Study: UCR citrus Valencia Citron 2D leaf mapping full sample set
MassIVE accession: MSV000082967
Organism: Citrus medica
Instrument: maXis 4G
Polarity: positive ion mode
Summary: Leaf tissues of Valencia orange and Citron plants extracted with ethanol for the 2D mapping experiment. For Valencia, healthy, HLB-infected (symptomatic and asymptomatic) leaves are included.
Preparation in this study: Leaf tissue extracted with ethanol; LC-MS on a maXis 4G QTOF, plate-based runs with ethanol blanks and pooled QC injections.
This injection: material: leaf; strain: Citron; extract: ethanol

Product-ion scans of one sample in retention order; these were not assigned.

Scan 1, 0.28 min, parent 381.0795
strong (>30%): 381.076
medium (5-30%): 109.028 190.026 203.042 208.037 218.990 267.032 286.086 297.037 305.015 355.193 359.226 361.011 365.015

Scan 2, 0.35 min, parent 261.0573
strong (>30%): 261.061
medium (5-30%): 134.932 137.097 149.105 155.013 159.998 163.026 169.101 193.939 218.963 236.994 242.020 243.038 250.947

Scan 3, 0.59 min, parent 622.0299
strong (>30%): 622.037
medium (5-30%): 241.947 243.941 247.930 248.975 254.941 266.916 270.926 391.972 473.832 486.834 507.875 514.378 539.996 543.368 546.778 556.542 563.961 584.890 619.179

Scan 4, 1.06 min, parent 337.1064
strong (>30%): 337.103
medium (5-30%): 84.034 127.111 147.041 190.915 203.046 212.890 232.930 238.027 243.909 277.232 285.011 293.179 311.912 320.963 330.920

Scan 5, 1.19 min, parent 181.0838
strong (>30%): 159.968
medium (5-30%): 90.946 123.080 139.962 140.960 141.959 148.986 157.963 158.982 181.083

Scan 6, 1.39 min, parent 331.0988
strong (>30%): 331.101
medium (5-30%): 127.041 140.042 147.039 149.057 152.076 154.054 171.098 185.124 233.018 260.026 264.959 270.899 272.015 287.110 318.898 329.124
weak (<5%): 249.981 266.903 295.045 328.914

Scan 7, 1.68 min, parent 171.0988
strong (>30%): 171.100
medium (5-30%): 124.087 133.020 133.053 144.995 146.962 149.941 150.016 167.968

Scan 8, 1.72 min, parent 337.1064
strong (>30%): 337.106
medium (5-30%): 134.038 144.980 147.044 163.069 177.059 191.021 207.140 211.015 215.033 229.055 235.130 244.914 246.940 249.062 250.970 264.931 264.959 290.887 292.945 298.997 317.888

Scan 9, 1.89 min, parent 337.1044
strong (>30%): 337.106
medium (5-30%): 147.044 159.013 193.083 226.029 228.032 228.975 260.058 267.151 267.921 271.053 283.942 286.036 290.945 291.916

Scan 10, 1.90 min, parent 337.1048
strong (>30%): 337.103
medium (5-30%): 84.947 163.042 174.976 177.056 193.041 227.037 227.999 235.759 249.064 250.938 264.911 267.913 271.974 281.062 282.157 284.145 290.909 300.861 306.173 309.129 309.899

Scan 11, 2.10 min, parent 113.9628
strong (>30%): 90.947 113.962

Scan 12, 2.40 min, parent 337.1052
strong (>30%): 337.108
medium (5-30%): 117.093 172.029 174.120 212.992 246.965 252.062 263.978 279.009 287.121 288.878 334.975
